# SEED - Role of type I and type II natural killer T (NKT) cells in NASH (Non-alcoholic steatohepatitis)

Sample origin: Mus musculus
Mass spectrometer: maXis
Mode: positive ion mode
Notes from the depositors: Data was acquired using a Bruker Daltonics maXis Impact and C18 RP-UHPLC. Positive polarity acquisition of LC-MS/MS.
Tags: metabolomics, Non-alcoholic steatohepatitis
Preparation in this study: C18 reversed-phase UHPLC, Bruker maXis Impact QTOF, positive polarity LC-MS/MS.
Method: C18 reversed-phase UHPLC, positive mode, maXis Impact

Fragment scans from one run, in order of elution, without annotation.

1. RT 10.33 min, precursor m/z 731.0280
high (> 50 %): 727.489 727.988. mid (15–50 %): 157.128 226.957 728.488. low (≤ 15 %): 117.095 215.171 711.015 728.990 729.506.

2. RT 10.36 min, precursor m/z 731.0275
high (> 50 %): 157.125 727.493 727.987 728.490. mid (15–50 %): 87.047 99.084 215.170 226.958 729.000 729.490.

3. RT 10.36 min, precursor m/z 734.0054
high (> 50 %): 734.008. low (≤ 15 %): 87.046 99.083 157.126 158.967 177.122 215.171 226.956 371.249 710.497.

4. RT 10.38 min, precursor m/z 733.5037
high (> 50 %): 733.503. low (≤ 15 %): 87.046 99.083 115.078 157.127 158.967 216.925 226.954 371.250 710.510.

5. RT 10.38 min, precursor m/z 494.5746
high (> 50 %): 494.578. low (≤ 15 %): 90.978 158.970 184.894 242.853.

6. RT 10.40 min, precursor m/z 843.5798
high (> 50 %): 843.574. mid (15–50 %): 87.046. low (≤ 15 %): 200.127 203.133 229.149 261.176 319.215 841.093 841.595 841.925.

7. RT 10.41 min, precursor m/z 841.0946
high (> 50 %): 87.046. mid (15–50 %): 117.095 200.126 203.132 261.175 841.096. low (≤ 15 %): 175.138 204.136 226.956 820.575.

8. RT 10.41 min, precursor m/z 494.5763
high (> 50 %): 494.576. low (≤ 15 %): 90.979 158.969 184.896 226.956 270.321.

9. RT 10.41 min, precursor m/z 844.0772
high (> 50 %): 844.073. mid (15–50 %): 87.046. low (≤ 15 %): 88.049 145.090 200.126 203.133 229.148 261.176 841.096 841.596.

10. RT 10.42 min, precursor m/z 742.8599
high (> 50 %): 87.046. mid (15–50 %): 99.083 115.076 117.095 157.126 203.132 216.927 233.179 261.172 737.510.

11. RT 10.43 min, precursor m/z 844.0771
high (> 50 %): 844.076. mid (15–50 %): 87.046. low (≤ 15 %): 200.126 203.131 229.145 261.176 417.255 841.099 841.593 842.100.

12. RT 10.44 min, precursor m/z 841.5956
high (> 50 %): 87.046. mid (15–50 %): 117.094 200.127 203.131 261.175 841.592. low (≤ 15 %): 145.090 226.954 319.220 341.198.

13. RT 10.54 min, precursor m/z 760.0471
high (> 50 %): 157.126 756.504 757.008 757.510. mid (15–50 %): 99.082 158.966 216.925 226.955 758.011. low (≤ 15 %): 115.078.

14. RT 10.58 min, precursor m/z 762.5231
high (> 50 %): 762.524. mid (15–50 %): 157.126. low (≤ 15 %): 99.083 177.124 215.168 216.925 226.955 744.161 744.500 745.195.

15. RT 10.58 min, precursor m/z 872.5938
high (> 50 %): 872.592. mid (15–50 %): 87.046. low (≤ 15 %): 145.090 200.125 203.132 226.958 229.149 261.176 870.114 870.618.

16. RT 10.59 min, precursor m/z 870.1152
high (> 50 %): 87.046. mid (15–50 %): 145.088 200.128 203.133 226.955 261.174. low (≤ 15 %): 88.050 99.081 117.093 258.169.

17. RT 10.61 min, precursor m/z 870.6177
high (> 50 %): 87.046. mid (15–50 %): 117.093 175.138 200.126 203.132 226.957 261.175 870.617. low (≤ 15 %): 229.149 649.428.

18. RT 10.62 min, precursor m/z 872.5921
high (> 50 %): 872.592. mid (15–50 %): 87.047. low (≤ 15 %): 145.088 200.127 203.132 226.953 229.147 261.175 870.117 870.616.

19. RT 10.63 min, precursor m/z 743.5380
high (> 50 %): 87.046 203.131. mid (15–50 %): 99.083 117.094 216.926 409.773 447.303 496.333 525.367 741.495.

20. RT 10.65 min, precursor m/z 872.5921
high (> 50 %): 872.593. mid (15–50 %): 87.046. low (≤ 15 %): 145.089 200.126 203.133 226.955 229.147 261.175 870.117 870.614.

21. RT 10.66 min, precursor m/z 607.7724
high (> 50 %): 87.046 117.095 158.968 200.957 216.927 310.317 496.341 563.386 604.420 605.425.

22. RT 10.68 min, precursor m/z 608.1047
high (> 50 %): 200.955 216.929 389.259 447.302 505.344 605.419. mid (15–50 %): 117.095 310.314 496.335 563.385.

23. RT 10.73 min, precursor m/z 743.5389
high (> 50 %): 87.046. mid (15–50 %): 117.094 157.125 226.960 233.182 409.279 438.296 621.423 679.467 737.512.

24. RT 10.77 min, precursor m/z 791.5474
high (> 50 %): 791.545. low (≤ 15 %): 87.045 157.127 158.972 206.147 215.168 216.926 226.958 757.001 789.574.

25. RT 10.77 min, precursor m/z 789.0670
high (> 50 %): 785.530 786.029. mid (15–50 %): 87.046 99.083 157.125 226.955 429.295 786.539. low (≤ 15 %): 216.926 787.047.

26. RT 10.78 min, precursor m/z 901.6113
high (> 50 %): 901.614. mid (15–50 %): 87.046. low (≤ 15 %): 175.136 200.126 203.131 226.957 233.182 261.177 899.141 899.642.

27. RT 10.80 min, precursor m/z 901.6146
high (> 50 %): 901.613. mid (15–50 %): 87.046. low (≤ 15 %): 200.126 203.133 226.955 229.145 261.176 417.251 899.136 899.635.

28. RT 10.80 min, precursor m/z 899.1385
high (> 50 %): 87.046. mid (15–50 %): 117.093 200.126 203.134 226.957. low (≤ 15 %): 145.088 229.147 261.176 319.218 899.144.

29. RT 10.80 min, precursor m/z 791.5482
high (> 50 %): 791.547. mid (15–50 %): 226.956. low (≤ 15 %): 115.081 157.126 158.968 177.121 206.143 216.929 744.511 756.501.

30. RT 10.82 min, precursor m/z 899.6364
high (> 50 %): 87.046. mid (15–50 %): 200.127 203.132. low (≤ 15 %): 117.094 145.091 157.124 226.957 261.174 417.249 899.642.

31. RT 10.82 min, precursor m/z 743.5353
high (> 50 %): 87.044 117.094 157.107 157.125 186.124 226.952 409.273 438.799 447.299 467.315.

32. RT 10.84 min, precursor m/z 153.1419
high (> 50 %): 153.142. low (≤ 15 %): 96.084 98.085 111.093 125.111.

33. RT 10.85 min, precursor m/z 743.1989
high (> 50 %): 87.046 117.093 175.137 216.929 389.253 438.294 438.796 467.311 496.337 737.507.

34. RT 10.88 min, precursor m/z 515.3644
high (> 50 %): 515.364. low (≤ 15 %): 158.965 226.957 469.314.

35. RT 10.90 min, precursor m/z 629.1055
high (> 50 %): 629.104. low (≤ 15 %): 90.979 117.092 158.968 218.923 226.955 389.260 409.273 438.299 496.335.

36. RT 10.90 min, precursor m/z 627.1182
high (> 50 %): 158.966 216.926 226.955. mid (15–50 %): 117.092 218.922 389.259 447.298 505.338 621.432 624.036.

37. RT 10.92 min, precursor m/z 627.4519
high (> 50 %): 117.094 158.968 216.928 226.958. mid (15–50 %): 218.924 438.794 447.299 505.339 563.381 624.044.

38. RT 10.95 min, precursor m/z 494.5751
high (> 50 %): 494.573. mid (15–50 %): 90.979 158.967. low (≤ 15 %): 163.002 184.890 226.954 492.558.

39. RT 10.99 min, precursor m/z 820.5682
high (> 50 %): 820.566. mid (15–50 %): 157.126 226.956. low (≤ 15 %): 87.045 99.082 216.925 371.245 763.857 764.193 817.564.

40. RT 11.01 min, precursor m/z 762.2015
high (> 50 %): 226.955. mid (15–50 %): 87.046 145.089 158.967 200.128 203.132 216.926 261.172 420.894. low (≤ 15 %): 90.978.

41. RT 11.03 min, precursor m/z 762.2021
high (> 50 %): 87.045 216.928 226.955. mid (15–50 %): 158.966 175.141 218.925 229.147 258.169 394.247 744.862.

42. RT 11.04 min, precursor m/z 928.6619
high (> 50 %): 87.046 309.284. mid (15–50 %): 117.092 145.089 203.132 226.959 283.266 310.289 926.648 926.984.

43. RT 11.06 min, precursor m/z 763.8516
high (> 50 %): 763.854. mid (15–50 %): 87.046 226.957. low (≤ 15 %): 90.978 117.094 158.967 203.132 216.928 229.144 748.520.

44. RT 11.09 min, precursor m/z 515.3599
high (> 50 %): 515.363. low (≤ 15 %): 107.969 158.967 226.954 469.328 513.420.

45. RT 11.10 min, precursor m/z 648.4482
high (> 50 %): 648.451. low (≤ 15 %): 90.978 158.967 218.922 226.954 447.302 467.313 505.340 646.439 646.938.

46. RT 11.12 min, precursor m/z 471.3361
high (> 50 %): 471.335. low (≤ 15 %): 90.978.

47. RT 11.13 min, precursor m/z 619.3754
high (> 50 %): 619.373. mid (15–50 %): 477.992 540.014 558.025 617.415. low (≤ 15 %): 158.963 226.957 393.977 415.975 476.000.

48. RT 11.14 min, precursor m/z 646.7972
high (> 50 %): 158.968 216.926 226.957 313.201 389.260 409.273 467.319 505.337 563.389 621.429.

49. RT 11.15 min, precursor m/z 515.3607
high (> 50 %): 515.360. low (≤ 15 %): 90.978 128.957 158.967 226.956 469.327 512.510 513.347.

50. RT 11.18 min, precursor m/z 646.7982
high (> 50 %): 87.044 175.135 215.150 216.927 226.955 389.258 409.277 438.293 447.300 563.376.

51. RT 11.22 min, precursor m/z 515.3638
high (> 50 %): 515.360. low (≤ 15 %): 90.978 107.966 158.967 226.955 243.947 469.319 513.350 513.398.

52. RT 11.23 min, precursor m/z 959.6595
high (> 50 %): 309.284 959.651. mid (15–50 %): 87.046. low (≤ 15 %): 226.953 283.265 310.286 955.993 956.333 957.195 957.679.

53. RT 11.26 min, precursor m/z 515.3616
high (> 50 %): 515.361. mid (15–50 %): 158.966. low (≤ 15 %): 90.978 163.001 216.928 226.958 243.943 513.381.

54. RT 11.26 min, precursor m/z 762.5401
high (> 50 %): 226.955. mid (15–50 %): 87.045 157.127. low (≤ 15 %): 117.094 158.970 200.126 203.132 216.926 438.294 748.847.

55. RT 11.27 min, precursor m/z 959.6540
high (> 50 %): 309.284 959.657. mid (15–50 %): 87.045 310.285. low (≤ 15 %): 200.125 226.954 265.258 283.266 956.666 957.682.

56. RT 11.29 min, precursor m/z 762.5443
high (> 50 %): 226.956. mid (15–50 %): 87.046 117.092 158.967 203.132 216.927 352.896 409.268 727.476 737.509.

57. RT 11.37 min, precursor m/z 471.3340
high (> 50 %): 471.335. low (≤ 15 %): 468.407 469.316.

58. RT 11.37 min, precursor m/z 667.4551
high (> 50 %): 226.955 667.455. mid (15–50 %): 158.967. low (≤ 15 %): 87.044 90.977 117.095 157.107 175.135 200.955 233.178.

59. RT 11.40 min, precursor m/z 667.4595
high (> 50 %): 667.456. mid (15–50 %): 226.955. low (≤ 15 %): 87.047 90.978 117.093 158.966 175.135 233.178 261.177 447.295.

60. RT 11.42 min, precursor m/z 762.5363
high (> 50 %): 226.955. mid (15–50 %): 99.082 158.967 216.927 362.929 409.776 438.287 525.348 727.474 737.506.

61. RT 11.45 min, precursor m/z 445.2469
high (> 50 %): 445.245. mid (15–50 %): 90.979 399.238 443.339. low (≤ 15 %): 158.966 199.078 299.165 341.201.

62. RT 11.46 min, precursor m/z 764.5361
high (> 50 %): 764.534. mid (15–50 %): 226.955 762.513. low (≤ 15 %): 117.092 158.967 447.295 496.334 554.380 679.469 763.017.

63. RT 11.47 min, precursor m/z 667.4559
high (> 50 %): 667.458. low (≤ 15 %): 87.045 90.977 158.967 175.136 203.132 226.954 417.251 438.297 505.338.

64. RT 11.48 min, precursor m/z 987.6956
high (> 50 %): 309.282. mid (15–50 %): 310.284 987.684. low (≤ 15 %): 87.045 117.094 226.955 265.254 964.683 964.996 986.193.

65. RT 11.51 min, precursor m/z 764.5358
high (> 50 %): 764.535. mid (15–50 %): 226.954 762.514. low (≤ 15 %): 101.072 117.092 409.266 438.290 447.296 467.314 763.024.

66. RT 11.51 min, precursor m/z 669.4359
high (> 50 %): 667.458 667.795. mid (15–50 %): 666.778 667.113. low (≤ 15 %): 158.968 226.955 651.780 669.438.

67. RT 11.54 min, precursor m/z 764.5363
high (> 50 %): 764.534. mid (15–50 %): 101.073 226.954 762.525 763.016. low (≤ 15 %): 216.927 409.274 438.295 496.335 679.455.

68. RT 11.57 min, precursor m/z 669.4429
high (> 50 %): 667.460 667.796. mid (15–50 %): 666.777 667.114. low (≤ 15 %): 87.045 158.966 226.953 505.339 669.438.

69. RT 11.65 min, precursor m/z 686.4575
high (> 50 %): 686.458. low (≤ 15 %): 87.046 158.966 203.130 226.956 667.458 667.793 670.786 671.126 683.439.

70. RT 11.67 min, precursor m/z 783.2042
high (> 50 %): 783.198. mid (15–50 %): 87.045. low (≤ 15 %): 145.087 200.123 203.130 226.957 764.184 764.528 779.521 780.523.

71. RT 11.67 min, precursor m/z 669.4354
high (> 50 %): 667.461 667.793. mid (15–50 %): 158.966 226.954 666.776 667.112 669.433. low (≤ 15 %): 87.045 90.978 447.295.

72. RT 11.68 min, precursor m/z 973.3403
high (> 50 %): 309.282 973.342. mid (15–50 %): 226.954 310.284. low (≤ 15 %): 265.256 283.266 362.931 949.648 949.986 950.327.

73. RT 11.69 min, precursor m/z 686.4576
high (> 50 %): 686.459. low (≤ 15 %): 81.033 87.046 200.121 226.953 667.458 667.784 670.785 671.122 683.949.

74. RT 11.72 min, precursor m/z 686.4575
high (> 50 %): 686.459. low (≤ 15 %): 87.045 117.091 203.132 226.954 409.272 670.785 671.120 683.450 683.954.

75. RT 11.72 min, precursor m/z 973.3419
high (> 50 %): 309.282 973.340. mid (15–50 %): 226.953 310.283. low (≤ 15 %): 283.265 362.926 430.919 949.656 949.997 950.320.

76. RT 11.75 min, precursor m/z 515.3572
high (> 50 %): 515.358. mid (15–50 %): 158.968. low (≤ 15 %): 90.979 226.953 243.945 469.313.

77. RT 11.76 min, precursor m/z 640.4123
high (> 50 %): 640.415. low (≤ 15 %): 87.045 133.089 177.116 226.953 298.969 617.413 638.103.

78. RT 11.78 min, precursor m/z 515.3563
high (> 50 %): 515.359. mid (15–50 %): 226.955. low (≤ 15 %): 90.979 107.969 158.966 175.038 513.340 513.413.

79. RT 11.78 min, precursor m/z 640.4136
high (> 50 %): 640.415. low (≤ 15 %): 87.046 90.979 133.087 158.967 200.953 226.952 283.272 617.415 617.914.

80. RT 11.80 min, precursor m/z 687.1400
high (> 50 %): 687.141. low (≤ 15 %): 87.047 226.955 380.250 409.272 438.291 467.316 505.337 670.784 685.443.

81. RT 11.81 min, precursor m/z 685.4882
high (> 50 %): 87.045 226.955 389.254 409.274 438.293 447.295 496.337 563.384 679.460. mid (15–50 %): 380.249.

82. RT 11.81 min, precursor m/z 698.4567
high (> 50 %): 226.954 698.456. mid (15–50 %): 158.967 362.928 695.464 695.807. low (≤ 15 %): 87.044 90.978 696.131 696.476.

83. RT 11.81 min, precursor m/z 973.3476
high (> 50 %): 309.282 973.342. mid (15–50 %): 310.285. low (≤ 15 %): 226.954 283.266 362.930 430.915 949.653 949.987 950.660.

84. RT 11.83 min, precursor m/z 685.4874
high (> 50 %): 87.045 117.092 226.954 371.242 409.272 447.291 467.309 496.335 505.338 679.465.

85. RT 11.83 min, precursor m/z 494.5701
high (> 50 %): 494.569. low (≤ 15 %): 90.978 158.967 163.000 226.953 270.318.

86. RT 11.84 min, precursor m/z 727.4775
high (> 50 %): 727.477. mid (15–50 %): 226.955 724.815 725.154 725.494. low (≤ 15 %): 158.965 216.926 320.864 705.463 725.819.

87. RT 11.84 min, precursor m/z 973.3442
high (> 50 %): 309.281 973.343. mid (15–50 %): 226.954 310.285. low (≤ 15 %): 265.252 283.268 430.915 949.660 949.991 950.326.

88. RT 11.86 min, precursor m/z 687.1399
high (> 50 %): 687.143. low (≤ 15 %): 117.092 186.126 389.250 447.297 467.316 496.333 563.378 679.470 685.453.

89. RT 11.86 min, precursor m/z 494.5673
high (> 50 %): 494.570. low (≤ 15 %): 90.978 158.965 226.954 270.317.

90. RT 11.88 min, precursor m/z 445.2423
high (> 50 %): 445.243. mid (15–50 %): 399.236. low (≤ 15 %): 90.978 107.968 158.966 175.037 226.947 400.241 443.295 443.339.

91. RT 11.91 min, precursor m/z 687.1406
high (> 50 %): 687.142. low (≤ 15 %): 380.247 389.256 409.269 438.291 447.295 467.316 505.339 621.425 679.460.

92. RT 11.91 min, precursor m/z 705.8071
high (> 50 %): 226.953 705.806. mid (15–50 %): 158.966 687.141. low (≤ 15 %): 87.045 203.129 362.930 669.946 686.807 687.482.

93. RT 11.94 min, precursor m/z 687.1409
high (> 50 %): 687.141. low (≤ 15 %): 389.254 409.275 409.775 447.292 467.814 505.335 563.390 621.426 679.460.

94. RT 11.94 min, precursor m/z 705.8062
high (> 50 %): 705.806. mid (15–50 %): 87.045 226.953. low (≤ 15 %): 158.965 203.131 362.925 452.288 686.811 687.147 687.801.

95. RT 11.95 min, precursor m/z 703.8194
high (> 50 %): 226.953. mid (15–50 %): 87.046 158.966. low (≤ 15 %): 90.977 203.130 294.938 341.197 362.928 417.249 690.484.

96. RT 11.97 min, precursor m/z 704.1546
high (> 50 %): 226.954. mid (15–50 %): 87.045 158.967. low (≤ 15 %): 90.977 203.131 294.943 362.923 430.918 690.132 690.473.

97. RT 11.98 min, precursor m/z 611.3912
high (> 50 %): 611.389. mid (15–50 %): 200.954. low (≤ 15 %): 87.045 107.969 135.006 158.966 226.954 282.280 299.307 608.734.

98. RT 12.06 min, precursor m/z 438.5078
high (> 50 %): 438.505. low (≤ 15 %): 85.102.

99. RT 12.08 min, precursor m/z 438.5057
high (> 50 %): 438.505. low (≤ 15 %): 175.035.

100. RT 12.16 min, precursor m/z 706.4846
high (> 50 %): 706.487. mid (15–50 %): 158.965 226.953. low (≤ 15 %): 87.045 216.923 294.940 380.246 438.292 704.464 704.973.

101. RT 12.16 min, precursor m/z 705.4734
high (> 50 %): 226.953 705.469. mid (15–50 %): 158.967 362.927. low (≤ 15 %): 87.045 175.134 380.248 430.919 438.290 496.834.
